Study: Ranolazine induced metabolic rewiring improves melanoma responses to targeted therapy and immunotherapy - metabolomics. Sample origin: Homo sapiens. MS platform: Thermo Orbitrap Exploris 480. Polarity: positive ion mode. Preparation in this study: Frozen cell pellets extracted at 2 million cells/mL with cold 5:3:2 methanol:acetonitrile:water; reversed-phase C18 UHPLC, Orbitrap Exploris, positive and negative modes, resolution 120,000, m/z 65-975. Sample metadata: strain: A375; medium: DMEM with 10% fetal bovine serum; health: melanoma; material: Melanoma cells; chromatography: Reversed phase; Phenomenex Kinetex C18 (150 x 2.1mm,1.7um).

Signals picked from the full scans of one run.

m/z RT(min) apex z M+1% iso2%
284.099 0.99 7.3e4 - - -
84.960 0.99 4.9e4 - - -
92.522 1.00 4.8e4 - - -
171.102 1.02 6.9e4 - - -
238.928 1.02 6.9e4 - - -
227.410 1.02 9.9e4 - - -
99.512 1.03 9.6e5 - - -
313.274 1.03 9.1e4 - - -
102.536 1.03 5.6e4 - - -
153.998 1.04 8.9e4 - - -
283.227 1.04 5.9e4 - - -
101.509 1.04 7.0e4 - - -
102.553 1.04 5.0e4 - - -
99.512 1.05 9.7e5 - - -
165.983 1.05 6.1e4 - - -
155.993 1.05 5.3e4 - - -
98.014 1.05 9.6e4 - - -
119.029 1.05 6.3e4 - - -
113.029 1.06 8.5e4 - - -
171.101 1.06 7.4e4 - - -
111.530 1.06 7.6e4 - - -
101.020 1.06 5.2e4 - - -
158.003 1.07 9.7e5 - - -
90.507 1.07 4.9e5 - - -
99.512 1.07 9.5e5 - - -
99.014 1.07 6.9e5 - - -
171.101 1.07 6.3e4 - - -
115.050 1.08 5.1e4 - - -
114.526 1.08 4.9e4 - - -
99.512 1.08 9.6e5 - - -
185.154 1.08 7.2e4 - - -
157.086 1.08 6.1e4 - - -
90.507 1.09 4.2e5 - - -
111.522 1.09 8.8e4 - - -
162.058 1.09 7.0e4 - - -
98.015 1.10 7.8e4 - - -
92.014 1.10 5.7e4 - - -
171.101 1.10 7.1e4 - - -
107.020 1.11 9.0e4 - - -
403.250 1.11 6.5e4 - - -
90.507 1.12 4.4e5 - - -
101.071 1.12 8.4e4 - - -
171.102 1.13 7.1e4 - - -
155.993 1.13 5.4e4 - - -
391.284 1.13 5.2e4 - - -
157.086 1.14 6.2e4 - - -
99.512 1.15 9.3e5 - - -
90.009 1.15 6.9e5 - - -
139.003 1.15 6.5e4 - - -
98.015 1.15 6.7e4 - - -
74.531 1.15 5.1e4 - - -
99.011 1.16 1.0e5 - - -
185.117 1.16 6.0e4 - - -
241.180 1.16 5.6e4 - - -
155.993 1.16 5.1e4 - - -
187.108 1.16 1.6e5 - - -
98.015 1.16 9.5e4 - - -
119.029 1.16 7.1e4 - - -
171.102 1.16 7.0e4 - - -
157.086 1.16 6.0e4 - - -
102.034 1.17 5.8e5 - - -
149.988 1.17 5.0e4 - - -
227.408 1.18 1.2e5 - - -
299.258 1.18 1.1e5 - - -
71.029 1.18 5.6e4 - - -
171.102 1.19 7.6e4 - - -
99.512 1.19 9.6e5 - - -
73.532 1.21 3.2e5 - - -
94.045 1.21 2.4e5 - - -
269.248 1.21 1.3e5 - - -
157.086 1.21 6.0e4 - - -
171.993 1.21 1.8e5 - - -
130.967 1.21 1.5e5 - - -
143.040 1.22 2.0e5 - - -
90.028 1.22 5.0e4 - - -
185.117 1.22 4.9e4 - - -
227.201 1.23 8.2e4 - - -
164.084 1.23 8.0e4 - - -
157.086 1.25 6.3e4 - - -
148.977 1.26 7.7e4 - - -
371.101 1.26 7.4e4 - - -
111.020 1.27 7.4e5 - - -
113.029 1.27 8.7e4 - - -
125.536 1.27 5.5e4 - - -
157.097 1.27 1.9e5 - - -
171.101 1.27 7.1e4 - - -
283.263 1.28 3.4e5 - - -
170.154 1.28 5.3e4 - - -
104.542 1.28 2.2e5 - - -
157.013 1.28 1.1e5 - - -
178.086 1.28 5.4e4 - - -
150.014 1.29 8.4e4 - - -
98.015 1.29 8.3e4 - - -
90.507 1.29 4.0e5 - - -
99.531 1.29 2.0e5 - - -
143.997 1.29 7.9e4 - - -
83.086 1.29 7.9e4 - - -
151.035 1.30 1.4e5 - - -
284.266 1.30 7.9e4 - - -
213.185 1.30 6.9e4 - - -
155.993 1.30 6.0e4 - - -
114.526 1.30 5.2e4 - - -
90.507 1.31 4.1e5 - - -
227.409 1.31 1.2e5 - - -
157.086 1.31 6.8e4 - - -
185.117 1.31 5.4e4 - - -
129.066 1.31 1.2e5 - - -
171.101 1.31 6.2e4 - - -
297.082 1.32 9.0e5 - - -
90.007 1.32 2.4e5 - - -
131.082 1.32 8.1e4 - - -
157.086 1.32 6.5e4 - - -
168.102 1.32 5.6e4 - - -
151.112 1.32 4.9e4 - - -
98.515 1.33 4.9e4 - - -
119.086 1.34 8.3e5 - - -
73.065 1.34 8.4e4 - - -
85.065 1.34 7.0e4 - - -
68.993 1.34 4.0e5 - - -
224.063 1.34 5.7e4 - - -
113.029 1.35 7.4e4 - - -
157.086 1.35 5.8e4 - - -
139.963 1.35 1.7e5 - - -
154.967 1.35 1.2e5 - - -
331.284 1.36 2.0e5 - - -
91.028 1.36 1.4e5 - - -
221.154 1.36 5.9e4 - - -
118.528 1.37 6.3e5 - - -
99.012 1.37 2.4e5 - - -
227.410 1.37 1.1e5 - - -
83.038 1.37 8.6e4 - - -
122.068 1.37 6.5e4 - - -
117.982 1.37 6.4e4 - - -
223.064 1.37 2.9e5 - - -
139.112 1.37 6.3e4 - - -
116.524 1.37 5.6e4 - - -
110.542 1.39 1.3e5 - - -
171.102 1.39 6.5e4 - - -
190.993 1.39 5.0e4 - - -
158.961 1.39 1.2e6 - - -
100.011 1.39 8.8e4 - - -
236.939 1.39 6.4e4 - - -
185.117 1.39 5.3e4 - - -
156.110 1.39 5.2e4 - - -
97.534 1.39 5.1e4 - - -
70.013 1.40 6.8e5 - - -
121.065 1.40 6.4e5 - - -
87.081 1.40 2.9e5 - - -
101.096 1.40 1.3e5 - - -
82.022 1.40 1.2e5 - - -
135.081 1.40 9.4e4 - - -
267.232 1.40 7.7e4 - - -
269.284 1.40 6.1e4 - - -
403.248 1.40 5.5e4 - - -
87.004 1.40 4.7e5 - - -
194.115 1.40 3.0e5 - - -
69.070 1.40 7.6e4 - - -
119.029 1.40 6.6e4 - - -
79.018 1.41 4.4e5 - - -
227.410 1.41 1.1e5 - - -
99.512 1.41 1.0e6 - - -
298.082 1.41 2.0e5 - - -
299.079 1.41 1.3e5 - - -
162.998 1.41 1.1e5 - - -
113.029 1.41 7.8e4 - - -
120.081 1.42 2.5e5 - - -
456.168 1.42 1.0e5 - - -
157.086 1.42 6.8e4 - - -
83.517 1.42 4.8e4 - - -
97.515 1.42 6.3e5 - - -
194.115 1.42 3.8e5 - - -
369.352 1.42 7.2e4 - - -
97.969 1.42 6.2e4 - - -
98.014 1.43 7.5e4 - - -
279.159 1.43 5.2e4 - - -
180.990 1.43 1.8e5 - - -
167.999 1.43 7.9e4 - - -
119.528 1.43 6.4e4 - - -
209.092 1.43 6.1e4 - - -
99.512 1.44 8.4e5 - - -
88.509 1.44 6.1e5 - - -
167.090 1.44 2.2e5 - - -
172.018 1.44 8.6e4 - - -
113.029 1.44 6.9e4 - - -
201.149 1.44 6.0e4 - - -
117.530 1.44 5.1e4 - - -
77.999 1.45 6.3e5 - - -
75.055 1.45 1.3e5 - - -
142.962 1.45 8.9e4 - - -
125.986 1.45 3.7e5 - - -
98.015 1.45 8.0e4 - - -
159.102 1.45 6.1e4 - - -
239.237 1.45 6.0e4 - - -
90.507 1.46 3.8e5 - - -
131.974 1.46 3.3e5 - - -
148.019 1.46 9.2e4 - - -
207.985 1.46 7.9e4 - - -
183.986 1.46 7.4e4 - - -
157.086 1.46 6.9e4 - - -
101.020 1.46 5.5e4 - - -
256.235 1.46 5.2e4 - - -
171.076 1.46 1.2e5 - - -
143.070 1.46 7.5e4 - - -
171.102 1.46 7.5e4 - - -
117.055 1.46 5.7e4 - - -
99.512 1.47 9.2e5 - - -
145.035 1.47 1.2e5 - - -
167.013 1.47 2.0e5 - - -
200.972 1.47 1.7e5 - - -
183.988 1.47 1.6e5 - - -
90.005 1.47 1.1e5 - - -
113.029 1.47 8.8e4 - - -
199.029 1.48 5.1e4 - - -
155.992 1.48 4.9e4 - - -
157.086 1.48 7.7e4 - - -
118.050 1.48 6.0e4 - - -
99.512 1.49 9.9e5 - - -
82.537 1.49 6.3e5 - - -
299.062 1.49 2.2e5 - - -
103.039 1.49 8.2e4 - - -
98.015 1.49 7.6e4 - - -
74.032 1.49 4.9e4 - - -
113.029 1.49 7.8e4 - - -
173.030 1.49 6.6e4 - - -
100.510 1.50 4.2e5 - - -
100.014 1.50 7.4e4 - - -
93.034 1.50 6.2e4 - - -
208.131 1.50 5.3e4 - - -
126.972 1.50 1.2e5 - - -
249.593 1.51 5.7e4 - - -
112.528 1.51 8.8e5 - - -
132.004 1.51 8.7e4 - - -
198.001 1.51 6.6e4 - - -
189.980 1.51 4.9e4 - - -
194.116 1.52 3.1e5 - - -
176.013 1.52 1.4e5 - - -
83.536 1.52 1.0e5 - - -
200.000 1.52 1.0e5 - - -
157.086 1.52 7.0e4 - - -
130.008 1.52 2.4e5 - - -
92.522 1.52 5.6e4 - - -
72.044 1.52 5.4e4 - - -
128.951 1.52 5.3e4 - - -
96.553 1.52 6.0e4 - - -
119.029 1.53 6.5e4 - - -
103.050 1.53 6.1e4 - - -
145.050 1.53 3.2e5 - - -
253.216 1.54 9.9e4 - - -
155.994 1.54 5.2e4 - - -
287.889 1.54 1.1e5 - - -
90.028 1.55 5.0e4 - - -
120.024 1.56 1.1e5 - - -
115.039 1.56 8.9e4 - - -
267.268 1.56 7.9e4 - - -
88.023 1.56 4.9e4 - - -
139.982 1.56 9.0e4 - - -
445.120 1.57 8.7e4 - - -
98.015 1.57 8.0e4 - - -
155.974 1.57 6.6e4 - - -
247.943 1.57 6.3e4 - - -
99.512 1.57 9.4e5 - - -
265.253 1.57 7.9e4 - - -
171.101 1.57 6.8e4 - - -
90.507 1.57 4.3e5 - - -
113.029 1.57 7.7e4 - - -
143.959 1.57 6.0e4 - - -
186.131 1.58 5.3e4 - - -
99.512 1.59 1.0e6 - - -
157.086 1.59 6.8e4 - - -
403.250 1.59 5.4e4 - - -
155.992 1.59 5.2e4 - - -
140.996 1.59 5.1e4 - - -
318.887 1.60 5.5e4 - - -
100.039 1.60 7.4e4 - - -
227.410 1.61 1.1e5 - - -
170.985 1.61 1.0e5 - - -
129.091 1.61 7.5e4 - - -
115.087 1.62 4.1e5 - - -
157.122 1.62 1.0e5 - - -
142.959 1.62 7.7e4 - - -
117.066 1.62 7.5e4 - - -
156.966 1.62 7.4e4 - - -
217.191 1.62 5.1e4 - - -
99.014 1.62 7.1e5 - - -
159.969 1.62 6.5e5 - - -
90.507 1.62 3.6e5 - - -
188.000 1.62 1.1e5 - - -
171.102 1.62 6.6e4 - - -
190.993 1.62 6.0e4 - - -
127.039 1.63 1.6e5 - - -
281.051 1.63 9.1e4 - - -
113.029 1.64 7.8e4 - - -
185.117 1.64 5.0e4 - - -
155.993 1.65 5.6e4 - - -
117.530 1.65 5.1e4 - - -
276.897 1.65 4.9e4 - - -
99.014 1.65 6.0e5 - - -
173.128 1.65 1.5e5 - - -
127.075 1.66 1.3e5 - - -
99.044 1.67 1.3e5 - - -
192.115 1.67 8.5e4 - - -
114.972 1.67 7.8e4 - - -
176.972 1.68 1.6e5 - - -
186.956 1.68 4.2e5 - - -
182.962 1.68 6.1e4 - - -
227.410 1.69 1.0e5 - - -
113.029 1.69 8.0e4 - - -
259.154 1.69 1.0e5 - - -
298.086 1.69 6.0e4 - - -
241.216 1.70 1.1e5 - - -
102.128 1.70 1.1e5 - - -
171.102 1.70 8.0e4 - - -
99.014 1.71 5.1e5 - - -
194.118 1.71 2.0e5 - - -
143.034 1.71 8.1e4 - - -
227.407 1.71 9.1e4 - - -
144.066 1.72 1.0e5 - - -
237.221 1.72 7.3e4 - - -
210.113 1.72 6.7e4 - - -
123.044 1.72 5.6e4 - - -
217.191 1.72 5.0e4 - - -
220.118 1.73 3.7e5 - - -
247.167 1.73 1.6e5 - - -
199.988 1.73 1.4e5 - - -
128.071 1.73 9.2e4 - - -
187.096 1.73 5.3e4 - - -
242.100 1.73 5.1e4 - - -
173.078 1.73 2.4e5 - - -
122.097 1.73 1.2e5 - - -
178.123 1.73 9.8e4 - - -
151.096 1.73 7.8e4 - - -
184.058 1.74 1.2e5 - - -
99.014 1.74 6.1e5 - - -
243.183 1.74 1.4e5 - - -
171.102 1.74 6.9e4 - - -
166.086 1.75 1.5e5 - - -
141.995 1.75 9.2e4 - - -
113.030 1.75 7.9e4 - - -
119.029 1.75 6.7e4 - - -
192.138 1.75 6.6e4 - - -
340.465 1.75 5.9e4 - - -
203.139 1.75 5.3e4 - - -
217.105 1.75 8.3e5 - - -
195.123 1.75 5.8e5 - - -
111.968 1.75 1.5e5 - - -
240.181 1.75 1.5e5 - - -
200.996 1.75 8.3e4 - - -
298.097 1.76 3.7e5 - - -
229.155 1.76 1.9e5 - - -
231.084 1.76 1.0e5 - - -
91.006 1.76 6.1e4 - - -
146.118 1.76 2.5e5 - - -
111.020 1.77 1.0e6 - - -
261.131 1.77 8.9e5 1 11 -
256.176 1.77 3.8e5 - - -
176.074 1.77 3.7e5 - - -
284.207 1.77 2.2e5 - - -
420.545 1.77 1.3e5 - - -
295.165 1.77 7.9e4 - - -
231.170 1.77 2.6e5 - - -
388.917 1.77 2.2e5 3 64 -
261.145 1.77 1.8e5 - - -
348.070 1.77 1.6e5 - - -
417.927 1.77 1.6e5 3 84 -
275.110 1.77 1.5e5 - - -
439.101 1.77 1.3e5 - - -
159.092 1.77 1.2e5 - - -
143.107 1.77 9.9e4 - - -
786.165 1.77 8.7e4 - - -
203.091 1.77 7.1e4 - - -
237.123 1.77 5.9e4 - - -
172.097 1.77 5.4e4 - - -
300.202 1.78 7.1e5 1 14 -
283.175 1.78 4.0e5 - - -
305.157 1.78 3.1e5 - - -
231.120 1.78 1.1e5 - - -
379.223 1.78 8.2e4 - - -
102.536 1.78 5.2e4 - - -
457.112 1.78 3.5e5 1 16 -
438.236 1.78 2.1e5 - - -
229.137 1.78 1.4e5 - - -
314.181 1.78 9.7e4 - - -
319.136 1.78 8.8e4 - - -
121.966 1.78 7.0e4 - - -
282.910 1.78 5.7e4 - - -
344.228 1.79 1.1e6 1 15 -
157.084 1.79 4.4e5 - - -
180.102 1.79 3.4e5 - - -
327.201 1.79 2.9e5 - - -
349.183 1.79 2.3e5 - - -
316.212 1.79 1.1e5 - - -
265.155 1.79 9.9e4 - - -
185.117 1.79 5.9e4 - - -
99.014 1.79 5.1e5 - - -
135.102 1.79 4.5e5 - - -
246.170 1.79 2.6e5 - - -
358.207 1.79 1.6e5 - - -
227.089 1.79 1.4e5 - - -
99.081 1.79 1.4e5 - - -
201.110 1.79 6.8e4 - - -
